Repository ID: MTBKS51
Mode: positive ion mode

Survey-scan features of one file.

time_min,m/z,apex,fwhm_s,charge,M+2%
0.20,158.010,5.9e1,6,-,-
0.20,118.947,4.1e1,24,-,-
0.22,143.966,4.4e1,33,-,-
0.30,186.967,3.9e1,11,-,-
0.33,117.941,4.3e1,4,-,-
0.40,186.963,4.1e1,10,1,-
0.52,118.948,5.0e1,4,-,-
0.55,118.947,3.9e1,11,-,-
0.66,117.940,4.1e1,22,-,-
0.68,112.116,5.8e1,5,-,-
0.70,129.145,6.4e1,4,-,-
0.70,156.021,3.8e1,4,-,-
0.71,151.041,1.7e2,5,-,-
0.71,222.914,7.6e1,3,-,-
0.71,105.008,7.1e1,4,-,-
0.71,100.029,6.4e1,4,-,-
0.71,238.890,4.0e1,3,-,-
0.71,153.958,3.7e1,3,-,-
0.72,128.025,1.9e2,5,-,-
0.72,224.998,1.9e2,4,-,-
0.72,114.993,1.9e2,4,-,-
0.72,125.992,1.7e2,4,-,-
0.72,640.884,1.5e2,3,-,-
0.72,426.903,1.4e2,4,-,-
0.72,382.934,1.3e2,3,-,-
0.72,639.886,1.3e2,3,-,-
0.72,201.981,1.3e2,3,-,-
0.72,638.880,1.2e2,3,-,-
0.72,384.932,1.1e2,4,-,-
0.72,263.941,1.1e2,4,-,-
0.72,183.970,9.7e1,4,-,-
0.72,642.880,9.3e1,3,-,-
0.72,383.935,8.9e1,3,-,-
0.72,654.859,8.7e1,3,-,-
0.72,412.927,8.0e1,3,-,-
0.72,540.883,7.6e1,3,-,-
0.72,123.046,7.6e1,4,-,-
0.72,542.880,7.1e1,3,-,-
0.72,428.904,6.9e1,2,-,-
0.72,239.974,6.9e1,4,-,-
0.72,110.270,6.2e1,3,-,-
0.72,411.928,6.0e1,3,-,-
0.72,269.955,5.9e1,4,-,-
0.72,328.904,4.9e1,3,-,-
0.72,151.957,4.5e1,4,-,-
0.72,110.317,4.2e1,3,-,-
0.72,444.878,4.1e1,3,-,-
0.73,202.979,1.4e2,3,-,-
0.73,312.926,1.3e2,2,-,-
0.73,398.908,1.0e2,4,-,-
0.73,214.923,9.5e1,4,-,-
0.73,149.962,8.4e1,4,-,-
0.73,216.957,7.2e1,3,-,-
0.73,265.940,6.8e1,3,-,-
0.73,270.953,6.7e1,4,-,-
0.73,556.860,6.2e1,3,-,-
0.73,129.031,4.8e1,3,-,-
0.73,672.834,4.4e1,3,1,-
0.73,512.884,3.8e1,4,-,-
0.73,115.995,3.7e1,3,-,-
0.74,442.884,7.2e1,4,-,-
0.74,240.928,6.2e1,3,-,-
0.74,115.108,6.5e1,3,-,-
0.77,546.735,1.5e2,3,-,-
0.78,1055.448,1.2e2,3,-,-
0.79,1225.353,8.6e1,3,-,-
0.79,374.817,1.8e2,3,-,-
0.79,1126.406,9.0e1,4,-,-
0.79,1348.273,8.7e1,2,-,-
0.80,1044.428,1.2e2,2,-,-
0.80,1159.391,9.7e1,2,-,-
0.80,991.451,8.7e1,3,-,-
0.82,210.978,1.7e2,3,-,-
0.83,322.977,7.7e1,3,-,-
0.84,275.855,9.3e1,2,-,-
0.84,242.875,6.9e1,2,-,-
0.84,133.065,6.3e1,4,-,-
0.85,174.900,1.8e2,6,-,-
0.85,247.062,4.3e1,6,-,-
0.85,105.117,1.3e2,3,-,-
0.85,104.361,1.2e2,2,-,-
0.86,214.067,1.2e2,3,-,-
0.86,102.059,9.0e1,3,-,-
0.86,120.071,5.1e1,5,-,-
0.87,159.082,1.4e2,3,-,-
0.87,325.120,4.0e1,2,-,-
0.88,301.049,5.6e1,4,-,-
0.89,405.012,4.1e1,4,-,-
0.90,212.853,9.7e1,2,-,-
0.90,489.013,3.9e1,2,-,-
0.90,175.121,1.6e2,3,-,-
0.92,365.108,9.0e1,3,-,-
0.93,127.044,1.9e2,3,-,-
0.93,875.102,1.8e2,2,-,-
0.93,261.043,1.6e2,4,-,-
0.93,263.097,1.4e2,6,-,-
0.93,145.056,1.2e2,3,-,-
0.93,343.131,1.1e2,4,-,-
0.93,448.172,9.7e1,4,-,-
0.93,864.131,7.8e1,2,-,-
0.93,557.115,7.6e1,3,-,-
0.93,739.160,6.4e1,3,-,-
0.93,598.152,5.4e1,3,-,-
0.93,157.020,5.4e1,6,-,-
0.94,490.179,1.7e2,3,-,-
0.94,482.113,1.6e2,3,-,-
0.94,612.170,1.6e2,3,1,35
0.94,118.037,1.3e2,2,-,-
0.94,132.054,1.3e2,2,-,-
0.94,128.058,1.3e2,3,-,-
0.94,804.124,1.2e2,2,-,-
0.94,384.060,1.1e2,4,-,-
0.94,504.173,1.1e2,2,-,-
0.94,966.989,8.8e1,2,-,-
0.94,1102.162,8.6e1,2,-,-
0.94,917.050,7.6e1,2,-,-
0.94,377.056,6.7e1,3,-,-
0.94,115.045,6.6e1,6,-,-
0.94,399.067,6.5e1,3,-,-
0.94,545.119,6.0e1,3,-,-
0.94,189.046,5.6e1,13,-,-
0.94,638.061,4.6e1,2,-,-
0.94,1018.139,4.3e1,3,-,-
0.95,952.983,9.4e1,2,-,-
0.95,146.070,7.5e1,4,-,-
0.95,337.095,6.8e1,3,-,-
0.95,249.042,5.4e1,5,-,-
0.95,671.026,5.0e1,4,-,-
0.95,967.972,4.8e1,2,-,-
0.95,174.081,3.7e1,3,-,-
0.96,499.956,1.3e2,4,-,-
0.96,992.005,5.2e1,2,-,-
0.96,702.064,4.5e1,3,-,-
0.96,501.950,4.3e1,3,-,-
0.96,265.022,6.9e1,9,-,-
0.97,175.125,1.2e2,8,-,-
0.97,277.036,1.2e2,10,-,-
0.97,495.018,7.0e1,10,-,-
0.98,264.024,5.4e1,3,-,-
0.99,230.997,1.0e2,11,-,-
0.99,174.897,3.7e1,4,-,-
1.00,118.091,1.2e2,5,-,-
1.00,460.204,4.8e1,3,-,-
1.01,147.083,8.3e1,7,-,-
1.12,157.020,4.6e1,14,-,-
1.19,310.095,1.1e2,4,-,-
1.19,233.066,4.4e1,7,-,-
1.20,340.088,4.5e1,7,-,-
1.21,141.023,7.7e1,6,-,-
1.21,162.029,3.9e1,7,-,-
1.22,177.045,7.9e1,6,-,-
1.23,310.098,8.1e1,3,-,-
1.23,256.091,6.8e1,2,-,-
1.23,124.044,5.0e1,4,-,-
1.27,344.091,1.2e2,3,-,-
1.28,382.044,1.6e2,4,-,-
1.28,477.962,1.4e2,2,-,-
1.28,397.003,1.0e2,4,-,-
1.28,118.035,8.0e1,4,-,-
1.28,461.996,6.5e1,3,-,-
1.30,277.037,1.5e2,7,-,-
1.30,356.162,6.0e1,2,-,-
1.32,233.064,4.0e1,6,-,-
1.34,113.968,7.8e1,14,-,-
1.34,169.041,6.8e1,5,-,-
1.34,358.101,4.3e1,3,-,-
1.34,396.056,3.9e1,5,-,-
1.41,277.040,1.0e2,4,-,-
1.42,150.064,1.2e2,5,-,-
1.42,133.036,6.3e1,7,-,-
1.42,361.011,4.2e1,8,-,-
1.43,346.056,5.4e1,8,-,-
1.44,233.063,1.4e2,5,-,-
1.45,308.525,9.7e1,5,-,-
1.45,251.076,6.6e1,4,-,-
1.45,308.601,5.7e1,4,-,-
1.45,233.066,1.4e2,7,-,-
1.45,615.175,1.1e2,6,-,-
1.45,162.028,1.1e2,8,-,-
1.45,340.089,9.4e1,7,1,15
1.45,311.101,5.4e1,5,-,-
1.46,1052.216,1.8e2,4,1,-
1.46,665.166,1.2e2,7,-,-
1.47,664.115,1.1e2,6,-,-
1.48,482.110,1.8e2,7,1,-
1.48,783.093,9.5e1,7,1,-
1.48,798.053,6.9e1,5,-,-
1.51,412.017,6.3e1,3,-,-
1.51,492.985,5.7e1,2,-,-
1.56,198.049,1.7e2,6,-,-
1.56,476.011,1.6e2,7,-,-
1.56,899.060,1.3e2,6,1,41
1.56,438.060,1.1e2,6,-,-
1.56,931.007,9.2e1,5,-,-
1.56,875.099,8.5e1,3,1,-
1.56,132.052,6.5e1,6,-,-
1.56,325.082,6.1e1,8,-,-
1.56,128.057,6.0e1,7,-,-
1.56,382.063,5.9e1,8,-,-
1.56,276.011,5.3e1,8,-,-
